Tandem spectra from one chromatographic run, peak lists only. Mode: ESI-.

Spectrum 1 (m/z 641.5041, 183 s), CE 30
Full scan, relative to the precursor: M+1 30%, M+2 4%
MAJOR (>25%)	641.5048
MINOR (<25%)	124.0144 536.3970 581.2255

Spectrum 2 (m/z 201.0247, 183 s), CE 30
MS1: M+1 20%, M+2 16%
MAJOR (>25%)	59.0149

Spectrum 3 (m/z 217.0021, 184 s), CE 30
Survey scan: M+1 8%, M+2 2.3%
MAJOR (>25%)	59.0144
MINOR (<25%)	112.9930 156.9825

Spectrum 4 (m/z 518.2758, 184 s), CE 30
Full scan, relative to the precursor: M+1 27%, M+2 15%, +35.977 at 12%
MAJOR (>25%)	436.2833 518.2755
MINOR (<25%)	162.9645 196.0383 222.0013 278.0258 466.3341

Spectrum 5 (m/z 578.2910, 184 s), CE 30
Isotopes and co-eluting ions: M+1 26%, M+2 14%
MAJOR (>25%)	518.2742
MINOR (<25%)	494.3618

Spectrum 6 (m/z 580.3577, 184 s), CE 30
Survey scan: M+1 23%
MAJOR (>25%)	281.2477 506.3258 520.2751
MINOR (<25%)	224.0756 494.3613 518.2726

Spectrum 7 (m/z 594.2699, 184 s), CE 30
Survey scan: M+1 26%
MAJOR (>25%)	534.2514
MINOR (<25%)	178.9425 237.9812 283.2616 508.3418 520.3759

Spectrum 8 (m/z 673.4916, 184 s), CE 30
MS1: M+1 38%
MAJOR (>25%)	673.4933
MINOR (<25%)	140.0122

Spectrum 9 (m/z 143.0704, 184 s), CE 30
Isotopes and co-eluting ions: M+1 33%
MAJOR (>25%)	71.0172

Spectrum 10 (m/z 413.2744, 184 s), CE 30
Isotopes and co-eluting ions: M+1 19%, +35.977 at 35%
MAJOR (>25%)	130.0885 369.2886 413.2796
MINOR (<25%)	59.0156 115.0881 129.1027 157.1380 174.0187 175.0031 201.1230 256.1986 265.1172 331.0909 369.3009

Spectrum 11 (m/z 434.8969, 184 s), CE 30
MAJOR (>25%)	399.2621
MINOR (<25%)	130.0882 255.2304 268.1691 355.2688

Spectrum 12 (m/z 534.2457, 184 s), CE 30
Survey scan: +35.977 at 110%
MAJOR (>25%)	337.3126 436.2815 498.3265 534.2513
MINOR (<25%)	178.9425 199.9505 237.9824 238.0059 255.2300 256.2505 294.0028 375.2197 496.2260 498.2079

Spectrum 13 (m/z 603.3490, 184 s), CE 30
MAJOR (>25%)	603.3470
MINOR (<25%)	130.0910 375.2292 437.2549 438.2796 529.2992 529.3203

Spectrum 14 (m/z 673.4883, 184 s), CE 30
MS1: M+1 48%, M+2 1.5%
MAJOR (>25%)	673.4924
MINOR (<25%)	140.0126 603.3682

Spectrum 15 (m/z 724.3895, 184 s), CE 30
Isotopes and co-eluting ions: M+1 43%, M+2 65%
MAJOR (>25%)	201.0247 590.3325
MINOR (<25%)	157.0357 229.0013 519.2493 533.2712 590.3102 664.3620 673.4858 673.5077 680.2767

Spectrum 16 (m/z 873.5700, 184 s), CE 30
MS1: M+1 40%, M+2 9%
MAJOR (>25%)	436.2849

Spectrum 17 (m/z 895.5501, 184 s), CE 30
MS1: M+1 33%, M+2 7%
MAJOR (>25%)	436.2834 895.5583
MINOR (<25%)	371.0074 436.4234

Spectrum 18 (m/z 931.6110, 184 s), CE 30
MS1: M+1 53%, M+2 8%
MAJOR (>25%)	436.2832
MINOR (<25%)	895.5417 931.6147

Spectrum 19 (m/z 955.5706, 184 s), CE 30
MAJOR (>25%)	436.2846 895.5272 895.5449
MINOR (<25%)	834.4929 895.6664 919.5455 931.5955 931.6195 931.6662

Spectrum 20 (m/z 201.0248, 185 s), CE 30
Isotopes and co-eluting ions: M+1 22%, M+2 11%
MAJOR (>25%)	59.0147

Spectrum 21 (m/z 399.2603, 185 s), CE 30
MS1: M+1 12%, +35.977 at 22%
MAJOR (>25%)	130.0890 355.2691 399.2598
MINOR (<25%)	61.9886 115.0895 129.1050 143.1183 167.0789 169.0984 211.1437 229.0059 242.1858 268.1677 298.2502

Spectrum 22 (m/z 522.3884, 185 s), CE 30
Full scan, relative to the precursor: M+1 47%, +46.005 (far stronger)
MAJOR (>25%)	522.3922
MINOR (<25%)	61.9889 242.1824 283.2556 283.2721 325.3108 355.2590 399.2428 433.3018 437.2845 451.3028 464.3196 484.3218 505.3324

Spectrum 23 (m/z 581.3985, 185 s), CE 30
MAJOR (>25%)	494.3634 495.3671 507.3278
MINOR (<25%)	71.0141 281.2499 282.2488 506.3257

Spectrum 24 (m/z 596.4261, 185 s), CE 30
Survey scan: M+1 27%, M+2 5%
MAJOR (>25%)	522.3943
MINOR (<25%)	283.2637 508.3385 510.3475

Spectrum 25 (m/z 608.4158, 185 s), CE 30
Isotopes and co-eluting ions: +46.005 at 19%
MAJOR (>25%)	522.3905
MINOR (<25%)	71.0149 522.3383 534.3544 534.3931 548.2767 548.3124 548.3281

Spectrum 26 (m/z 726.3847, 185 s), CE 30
MAJOR (>25%)	217.0028
MINOR (<25%)	201.0183 202.0247 202.9861 203.0257 592.3110 592.3369 641.5084 726.3793

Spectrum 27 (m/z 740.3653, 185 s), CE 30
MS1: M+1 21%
MAJOR (>25%)	217.0031

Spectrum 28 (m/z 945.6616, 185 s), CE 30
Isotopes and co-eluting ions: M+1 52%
MAJOR (>25%)	436.2845
MINOR (<25%)	945.6713

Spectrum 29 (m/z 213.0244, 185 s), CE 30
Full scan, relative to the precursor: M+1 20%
MAJOR (>25%)	71.0145
MINOR (<25%)	59.0146 70.7938

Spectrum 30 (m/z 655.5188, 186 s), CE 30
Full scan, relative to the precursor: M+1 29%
MAJOR (>25%)	655.5201
MINOR (<25%)	124.0173

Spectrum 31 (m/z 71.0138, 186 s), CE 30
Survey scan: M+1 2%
MAJOR (>25%)	41.0054 71.0159

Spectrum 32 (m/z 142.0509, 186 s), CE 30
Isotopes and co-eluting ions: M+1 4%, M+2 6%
MAJOR (>25%)	59.0143
MINOR (<25%)	59.0193

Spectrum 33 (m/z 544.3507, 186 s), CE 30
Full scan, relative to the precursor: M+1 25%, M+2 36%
MAJOR (>25%)	494.3599
MINOR (<25%)	492.3477

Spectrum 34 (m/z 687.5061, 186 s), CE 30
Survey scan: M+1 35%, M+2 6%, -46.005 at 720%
MAJOR (>25%)	687.5084
MINOR (<25%)	140.0122 190.0464 281.2507 494.3596 494.3962 506.3201 506.3330 577.3486 651.4026

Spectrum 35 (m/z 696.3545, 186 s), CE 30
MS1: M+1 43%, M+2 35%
MAJOR (>25%)	201.0237
MINOR (<25%)	517.2271 562.2953 562.3339 687.5133

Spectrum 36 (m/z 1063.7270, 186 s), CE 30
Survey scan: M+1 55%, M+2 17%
MAJOR (>25%)	480.3099 554.3466 568.3924
MINOR (<25%)	494.3608 540.3709 989.6735 989.7040 1063.7314

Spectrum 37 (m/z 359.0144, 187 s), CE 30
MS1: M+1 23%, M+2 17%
MAJOR (>25%)	59.0143 173.0092 201.0267 217.0027
MINOR (<25%)	143.0348 156.0679 156.9840 157.0314 185.0833

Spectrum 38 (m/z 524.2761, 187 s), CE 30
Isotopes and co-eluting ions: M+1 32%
MAJOR (>25%)	196.0401 283.2411 327.2326 524.2734
MINOR (<25%)	78.9581 214.0515 229.1945 262.1617 407.2652 461.2406

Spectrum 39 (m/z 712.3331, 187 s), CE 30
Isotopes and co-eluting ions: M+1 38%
MAJOR (>25%)	217.0036
MINOR (<25%)	201.0251 202.0237 203.0245 492.3513 578.2771

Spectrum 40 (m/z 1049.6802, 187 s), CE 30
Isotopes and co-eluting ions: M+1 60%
MAJOR (>25%)	480.3096 554.3474
MINOR (<25%)	466.3237 494.3639 540.3632 568.3946 975.6539 1049.6846

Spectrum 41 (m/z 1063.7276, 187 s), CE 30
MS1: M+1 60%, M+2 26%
MAJOR (>25%)	480.3097 554.3489 568.3986
MINOR (<25%)	494.3669 989.7004 1063.7208

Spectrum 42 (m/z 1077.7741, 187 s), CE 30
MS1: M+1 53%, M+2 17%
MAJOR (>25%)	568.3956
MINOR (<25%)	494.3615 554.3500 582.3771 1003.7598 1077.7882

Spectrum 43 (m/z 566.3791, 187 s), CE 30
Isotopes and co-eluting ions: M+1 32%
MAJOR (>25%)	492.3460
MINOR (<25%)	255.2323 466.3335 480.3091

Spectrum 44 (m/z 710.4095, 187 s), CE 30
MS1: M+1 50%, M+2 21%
MAJOR (>25%)	201.0258
MINOR (<25%)	492.3438 531.3040 576.3483

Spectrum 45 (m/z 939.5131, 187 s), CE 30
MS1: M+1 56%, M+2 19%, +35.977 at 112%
MAJOR (>25%)	881.4720 921.5095 939.5244
MINOR (<25%)	641.3131 863.4615 903.4698 903.4972 903.5317

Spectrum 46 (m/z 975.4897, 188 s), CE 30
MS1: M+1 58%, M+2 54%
MAJOR (>25%)	975.4938
MINOR (<25%)	466.3303 480.3097 494.3632 881.4639 921.5090 939.5097 939.5338

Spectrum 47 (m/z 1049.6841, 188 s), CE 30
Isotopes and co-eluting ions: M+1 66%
MAJOR (>25%)	480.3112 554.3471 568.3959
MINOR (<25%)	466.3313 494.3577 540.3693 975.4918 975.6368 1049.6890

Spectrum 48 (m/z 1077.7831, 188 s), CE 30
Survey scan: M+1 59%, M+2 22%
MAJOR (>25%)	568.4011
MINOR (<25%)	494.3627 554.3442 1003.7531 1077.7677

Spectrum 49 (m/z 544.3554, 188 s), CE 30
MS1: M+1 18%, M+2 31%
MAJOR (>25%)	466.3319 494.3592

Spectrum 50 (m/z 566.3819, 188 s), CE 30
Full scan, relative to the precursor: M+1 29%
MAJOR (>25%)	492.3457
MINOR (<25%)	255.2318 480.3123

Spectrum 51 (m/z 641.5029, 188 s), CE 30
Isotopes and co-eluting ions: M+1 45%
MAJOR (>25%)	641.5030
MINOR (<25%)	124.0170 492.3528

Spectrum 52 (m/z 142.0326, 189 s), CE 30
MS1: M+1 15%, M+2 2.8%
MAJOR (>25%)	57.9775 59.0141 60.0181 70.9809
MINOR (<25%)	56.9822

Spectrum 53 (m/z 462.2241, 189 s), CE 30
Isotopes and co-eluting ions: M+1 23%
MAJOR (>25%)	462.2187
MINOR (<25%)	164.0723 166.0842 184.0997 196.0381 202.1026 233.1289 277.1074 277.1238 297.1374 305.1839 399.2607 418.2326 432.2302

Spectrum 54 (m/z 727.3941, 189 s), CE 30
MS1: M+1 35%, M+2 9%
MAJOR (>25%)	466.3287
MINOR (<25%)	138.0533 142.0327 168.0657 202.0535 217.0037 246.0432 480.3077 727.3923

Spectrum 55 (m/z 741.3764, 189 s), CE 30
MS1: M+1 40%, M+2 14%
MAJOR (>25%)	168.0661 202.0523 246.0421 480.3080
MINOR (<25%)	138.0571 142.0307 255.2290 480.3423 741.3752

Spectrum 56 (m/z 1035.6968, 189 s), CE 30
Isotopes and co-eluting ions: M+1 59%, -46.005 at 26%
MAJOR (>25%)	480.3102 540.3650 554.3455
MINOR (<25%)	466.3271 921.5077 961.6660

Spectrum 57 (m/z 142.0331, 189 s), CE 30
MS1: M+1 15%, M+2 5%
MAJOR (>25%)	45.9942 59.0150 60.0157
MINOR (<25%)	73.0130

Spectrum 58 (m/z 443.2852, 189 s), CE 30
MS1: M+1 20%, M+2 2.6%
MAJOR (>25%)	130.0867 399.2617 413.2791 443.2872
MINOR (<25%)	143.1206 228.1709 243.1813 298.2596 355.2654 369.2820 381.2884 413.2344 413.2911

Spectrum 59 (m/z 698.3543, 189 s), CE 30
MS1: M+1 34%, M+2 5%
MAJOR (>25%)	217.0035
MINOR (<25%)	494.3626

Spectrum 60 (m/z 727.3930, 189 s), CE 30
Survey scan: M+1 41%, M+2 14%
MAJOR (>25%)	168.0658 202.0542 246.0433 466.3304
MINOR (<25%)	138.0567 142.0327 217.0043 480.3089 727.3940

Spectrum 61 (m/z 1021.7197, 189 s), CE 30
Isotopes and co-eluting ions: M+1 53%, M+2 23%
MAJOR (>25%)	466.3281 540.3673
MINOR (<25%)	947.6898 1021.7325

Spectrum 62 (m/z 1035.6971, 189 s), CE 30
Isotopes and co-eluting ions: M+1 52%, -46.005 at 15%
MAJOR (>25%)	480.3112 540.3649 554.3459
MINOR (<25%)	466.3274 961.6617 1035.6902

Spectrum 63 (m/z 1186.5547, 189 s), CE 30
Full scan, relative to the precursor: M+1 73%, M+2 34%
MAJOR (>25%)	1186.5724
MINOR (<25%)	168.0647 246.0435 881.4542 903.5137 921.4955 939.4720 939.5212 1182.7850

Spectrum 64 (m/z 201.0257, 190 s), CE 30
MAJOR (>25%)	59.0150

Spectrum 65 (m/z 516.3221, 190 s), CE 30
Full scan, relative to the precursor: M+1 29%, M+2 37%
MAJOR (>25%)	466.3310

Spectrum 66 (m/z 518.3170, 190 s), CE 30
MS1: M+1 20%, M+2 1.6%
MAJOR (>25%)	466.3310
MINOR (<25%)	467.3162 468.3355

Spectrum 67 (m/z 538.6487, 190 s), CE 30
MAJOR (>25%)	464.3156
MINOR (<25%)	464.3556 464.3652 465.3137 480.2977 480.3142 500.3068

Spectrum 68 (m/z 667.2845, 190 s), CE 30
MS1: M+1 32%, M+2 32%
MAJOR (>25%)	587.2861
MINOR (<25%)	631.3093 667.2822

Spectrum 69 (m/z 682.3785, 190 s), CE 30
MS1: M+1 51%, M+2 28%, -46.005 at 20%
MAJOR (>25%)	201.0259
MINOR (<25%)	503.2586 548.3214

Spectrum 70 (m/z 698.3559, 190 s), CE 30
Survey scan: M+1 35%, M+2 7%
MAJOR (>25%)	217.0034

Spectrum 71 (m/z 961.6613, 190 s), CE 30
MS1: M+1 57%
MAJOR (>25%)	480.3098
MINOR (<25%)	466.3298 961.6735

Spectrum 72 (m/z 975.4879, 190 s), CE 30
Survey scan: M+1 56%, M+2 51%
MAJOR (>25%)	975.4927
MINOR (<25%)	466.3222 480.3065 494.3571 881.4767 921.5016 939.5184

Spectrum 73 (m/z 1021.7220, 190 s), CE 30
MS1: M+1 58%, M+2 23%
MAJOR (>25%)	466.3307 540.3683
MINOR (<25%)	947.6874 1021.7192

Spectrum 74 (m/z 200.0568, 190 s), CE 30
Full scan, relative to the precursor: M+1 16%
MAJOR (>25%)	61.9909
MINOR (<25%)	41.0026

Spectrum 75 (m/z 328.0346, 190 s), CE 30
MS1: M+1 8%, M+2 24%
MAJOR (>25%)	120.0472 138.0586 140.0382 168.0732
MINOR (<25%)	57.9765 116.0708

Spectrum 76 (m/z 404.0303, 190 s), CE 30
MAJOR (>25%)	236.0280 238.0025 240.0020 298.0196
MINOR (<25%)	120.0460 125.0209 142.0330 168.0689 206.0159 227.9647 268.0161 283.9923 344.0156

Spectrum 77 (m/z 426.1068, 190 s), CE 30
MAJOR (>25%)	138.0558 168.0662 202.0524
MINOR (<25%)	120.0476 140.0361 142.0316 200.0570 246.0420

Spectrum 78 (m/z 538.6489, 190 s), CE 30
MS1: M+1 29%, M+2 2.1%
MAJOR (>25%)	464.3135
MINOR (<25%)	375.2394

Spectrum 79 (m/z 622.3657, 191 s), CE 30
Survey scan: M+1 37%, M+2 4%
MAJOR (>25%)	141.0163 548.3179 562.2943
MINOR (<25%)	59.0130 466.3192 477.2426 503.2571

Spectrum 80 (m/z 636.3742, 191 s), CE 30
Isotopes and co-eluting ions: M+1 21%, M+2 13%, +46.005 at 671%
MAJOR (>25%)	562.3347
MINOR (<25%)	141.0174 153.0886 218.1058 281.2284 312.0176 325.2150 343.2268 466.3277 480.3163 516.2191 517.2866 576.2651 576.3461

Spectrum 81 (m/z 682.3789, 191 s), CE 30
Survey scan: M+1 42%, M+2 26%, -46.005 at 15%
MAJOR (>25%)	201.0258
MINOR (<25%)	503.2607 548.3199

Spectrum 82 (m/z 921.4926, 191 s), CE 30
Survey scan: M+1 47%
MAJOR (>25%)	885.4804 903.4827 903.5082
MINOR (<25%)	179.0572 201.0261 438.2935 439.2917 439.3143 477.2074 548.3205 615.3133 875.5174 903.4360

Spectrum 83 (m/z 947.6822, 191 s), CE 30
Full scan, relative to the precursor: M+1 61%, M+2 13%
MAJOR (>25%)	466.3309 947.6897

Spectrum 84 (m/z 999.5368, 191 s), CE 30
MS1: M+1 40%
MAJOR (>25%)	881.4730 921.4999 939.5182
MINOR (<25%)	466.3340 467.3291 517.3174 518.3157 903.4978 947.6688 947.7039

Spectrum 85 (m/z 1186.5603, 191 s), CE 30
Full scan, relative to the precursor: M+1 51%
MAJOR (>25%)	1186.5697
MINOR (<25%)	202.0520 246.0402 881.4607 881.4976 921.4999 939.5184

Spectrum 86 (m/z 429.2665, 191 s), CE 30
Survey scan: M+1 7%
MAJOR (>25%)	130.0891 385.2442 399.2545
MINOR (<25%)	115.0856 129.1039 138.0537 168.0610 172.1077 182.0837 229.1546 268.1723 341.2564 355.2695 367.2672

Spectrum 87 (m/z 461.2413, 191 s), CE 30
MAJOR (>25%)	387.2465 417.2136 431.2402 461.2460
MINOR (<25%)	103.0558 125.0735 148.0453 152.0431 243.1186 373.2344 377.2523 431.2600 438.2861 438.3045

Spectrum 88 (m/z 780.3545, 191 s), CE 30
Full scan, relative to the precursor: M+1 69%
MAJOR (>25%)	217.0048 706.3159
MINOR (<25%)	281.2453 299.0089 377.2482 478.2855 535.2371 535.2565 646.3019 677.2333 720.2864

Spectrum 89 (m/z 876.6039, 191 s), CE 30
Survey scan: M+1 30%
MAJOR (>25%)	395.2565
MINOR (<25%)	876.5947

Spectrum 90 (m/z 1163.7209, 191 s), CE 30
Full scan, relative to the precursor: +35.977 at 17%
MAJOR (>25%)	1043.6970 1103.6770 1103.7181
MINOR (<25%)	201.0299 395.2670 503.2506 548.3262 622.3610 682.3608 682.3996 984.5941 1043.6315

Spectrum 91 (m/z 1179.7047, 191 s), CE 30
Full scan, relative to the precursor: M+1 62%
MAJOR (>25%)	217.0034 698.3533 1119.6820 1179.7209
MINOR (<25%)	974.5561 1043.7024 1103.7172

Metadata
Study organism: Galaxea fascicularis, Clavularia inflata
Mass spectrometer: ABI Sciex 6600 TripleTOF
Run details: time: 72 h; method: HILIC, negative mode; material: whole coral holobiont; treatment: control (27 °C); chromatography: HILIC; ACQUITY UPLC BEH Amide (100 x 2.1mm,1.7um)
Data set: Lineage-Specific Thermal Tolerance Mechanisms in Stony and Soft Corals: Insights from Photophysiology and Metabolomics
